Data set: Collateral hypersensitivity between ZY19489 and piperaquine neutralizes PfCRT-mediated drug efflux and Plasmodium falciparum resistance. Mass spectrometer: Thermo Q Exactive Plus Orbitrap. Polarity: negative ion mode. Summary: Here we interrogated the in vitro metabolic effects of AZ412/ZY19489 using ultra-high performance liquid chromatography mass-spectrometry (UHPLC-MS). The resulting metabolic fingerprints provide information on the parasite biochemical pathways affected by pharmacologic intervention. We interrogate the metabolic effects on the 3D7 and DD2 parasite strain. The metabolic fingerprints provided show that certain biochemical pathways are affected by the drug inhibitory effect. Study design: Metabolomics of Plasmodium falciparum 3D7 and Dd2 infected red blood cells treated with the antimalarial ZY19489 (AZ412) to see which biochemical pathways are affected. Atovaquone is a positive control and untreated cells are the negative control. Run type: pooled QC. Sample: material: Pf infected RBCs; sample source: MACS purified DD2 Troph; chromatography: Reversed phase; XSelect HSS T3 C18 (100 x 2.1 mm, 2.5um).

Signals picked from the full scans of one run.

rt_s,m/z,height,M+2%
1200,415.238,6.3e4,-
1201,263.166,5.7e5,-
1201,565.423,4.3e5,-
1201,428.314,2.1e5,-
1201,426.250,1.6e5,-
1201,567.439,1.4e5,-
1201,377.259,9.8e4,-
1201,411.360,8.0e4,-
1201,402.206,8.0e4,-
1201,455.277,7.9e4,-
1201,374.219,7.2e4,-
1201,398.211,7.0e4,-
1201,292.205,3.6e5,-
1201,302.234,2.4e5,-
1201,451.355,1.8e5,-
1201,616.363,1.1e5,-
1201,294.202,1.1e5,-
1201,387.237,9.3e4,-
1201,528.475,8.7e4,-
1201,407.269,8.6e4,-
1201,368.292,7.5e4,-
1201,476.302,6.3e4,-
1202,345.240,3.0e5,-
1202,369.313,2.1e5,-
1202,388.233,1.7e5,-
1202,369.248,1.6e5,-
1202,271.192,1.1e5,-
1202,431.313,8.2e4,-
1202,321.196,8.1e4,-
1202,415.355,7.2e4,-
1202,306.172,7.1e4,-
1202,373.227,6.8e4,-
1202,375.230,6.6e4,-
1203,285.219,3.7e5,-
1203,308.224,3.1e5,-
1203,421.156,2.8e5,34
1203,431.185,2.6e5,-
1203,451.282,1.8e5,-
1203,475.355,1.6e5,-
1203,309.255,1.2e5,-
1203,388.251,8.6e4,-
1203,441.261,7.3e4,-
1203,617.455,6.8e4,-
1203,398.311,6.6e4,-
1203,414.229,1.1e5,-
1203,398.275,1.0e5,-
1203,283.192,9.7e4,-
1204,433.271,1.3e5,-
1204,413.232,8.2e4,-
1204,347.256,7.6e4,-
1204,400.249,7.5e4,-
1204,288.197,7.3e4,-
1204,474.263,6.8e4,-
1204,440.266,6.4e4,-
1204,336.196,1.7e5,-
1204,700.989,1.2e5,-
1204,333.248,1.0e5,-
1204,386.235,7.8e4,-
1204,433.320,7.8e4,-
1204,404.221,7.2e4,-
1204,390.243,6.9e4,-
1204,318.229,6.8e4,-
1204,267.160,6.6e4,-
1204,424.308,6.4e4,-
1205,372.232,5.6e5,-
1205,387.243,4.9e5,-
1205,479.386,3.9e5,-
1205,357.196,3.7e5,-
1205,403.274,2.9e5,-
1205,379.261,2.7e5,-
1205,318.208,2.4e5,-
1205,374.229,1.7e5,-
1205,365.318,1.5e5,-
1205,359.193,1.3e5,-
1205,496.412,7.2e4,-
1205,425.258,6.8e4,-
1205,407.250,6.5e4,-
1205,392.245,5.8e5,-
1205,330.208,2.9e5,-
1205,474.371,1.1e5,-
1206,414.261,8.9e4,-
1207,437.303,3.2e5,-
1207,306.208,2.4e5,-
1207,383.329,2.3e5,-
1207,252.197,2.2e5,-
1207,373.235,1.9e5,-
1207,358.316,1.1e5,-
1207,441.253,1.0e5,-
1207,307.203,9.4e4,-
1207,360.259,8.3e4,-
1207,394.279,7.4e4,-
1207,331.216,6.8e4,-
1207,331.233,6.4e4,-
1208,288.218,2.8e5,-
1208,385.308,2.4e5,-
1208,295.239,1.7e5,-
1208,525.428,1.3e5,-
1208,477.298,1.2e5,-
1208,306.045,1.1e5,-
1208,405.271,7.9e4,-
1208,361.264,7.1e4,-
1208,430.293,6.8e4,-
1208,385.227,6.7e4,-
1208,440.322,6.7e4,-
1208,430.301,6.6e4,-
1208,355.261,5.0e5,-
1208,397.271,4.3e5,-
1208,370.260,3.3e5,-
1208,359.211,2.8e5,-
1208,439.282,1.7e5,-
1208,356.281,1.6e5,-
1208,403.261,1.3e5,-
1208,367.297,7.4e4,-
1208,426.287,6.6e4,-
1209,297.219,6.1e5,-
1209,283.239,3.5e5,-
1209,344.224,2.0e5,-
1209,422.339,1.3e5,-
1209,472.412,7.6e4,-
1209,298.239,7.5e4,-
1209,331.240,7.2e4,-
1209,327.218,1.2e5,-
1209,526.459,1.1e5,-
1209,467.277,8.7e4,-
1209,440.358,8.2e4,-
1209,361.208,8.0e4,-
1209,483.308,7.8e4,-
1209,401.281,6.4e4,-
1210,398.211,4.2e5,31
1210,335.271,3.8e5,-
1210,250.145,3.4e5,-
1210,422.256,2.6e5,-
1210,319.216,2.1e5,-
1210,919.232,1.9e5,-
1210,391.261,1.9e5,-
1210,386.292,1.6e5,-
1210,429.326,1.5e5,-
1210,390.261,9.3e4,-
1210,459.203,8.8e4,-
1210,542.454,7.2e4,-
1210,445.308,7.1e4,-
1210,268.156,6.9e4,-
1210,321.213,6.3e4,-
1211,302.234,4.7e5,-
1211,408.276,4.1e5,-
1211,484.376,2.0e5,-
1211,429.334,1.7e5,-
1211,527.443,9.3e4,-
1211,393.349,8.7e4,-
1211,405.289,8.0e4,-
1211,345.219,7.0e4,-
1212,387.323,9.4e4,-
1212,326.209,7.3e4,-
1212,357.240,6.2e5,-
1212,426.877,5.4e5,-
1212,486.898,4.2e5,-
1212,432.868,3.5e5,-
1212,492.889,3.1e5,-
1212,470.397,2.7e5,-
1212,322.203,2.7e5,-
1212,441.297,2.6e5,-
1212,425.339,2.6e5,-
1212,527.433,2.5e5,-
1212,318.905,1.8e5,-
1212,327.237,1.6e5,-
1212,316.908,1.5e5,-
1212,417.276,1.4e5,-
1212,397.230,1.2e5,-
1212,333.196,1.2e5,-
1212,293.143,1.1e5,-
1212,386.275,1.1e5,-
1212,474.880,1.1e5,-
1212,396.234,1.0e5,-
1212,303.237,9.8e4,-
1212,320.902,9.6e4,-
1212,434.865,8.6e4,-
1212,371.234,8.3e4,-
1212,473.396,7.8e4,-
1212,490.365,7.7e4,-
1212,260.046,7.5e4,-
1212,318.229,7.4e4,-
1212,491.870,7.2e4,-
1212,494.886,7.2e4,-
1212,466.282,6.6e4,-
1213,355.297,6.0e5,-
1213,466.848,1.9e5,-
1213,464.851,1.9e5,-
1213,418.293,1.6e5,-
1213,468.845,1.1e5,-
1213,441.407,1.1e5,-
1213,548.444,1.0e5,-
1213,462.854,8.8e4,-
1213,476.877,7.9e4,-
1213,410.303,6.8e4,-
1213,307.042,6.6e4,-
1214,266.213,3.6e5,-
1214,402.266,2.3e5,-
1214,334.180,2.3e5,-
1214,406.261,2.0e5,-
1214,390.248,1.9e5,-
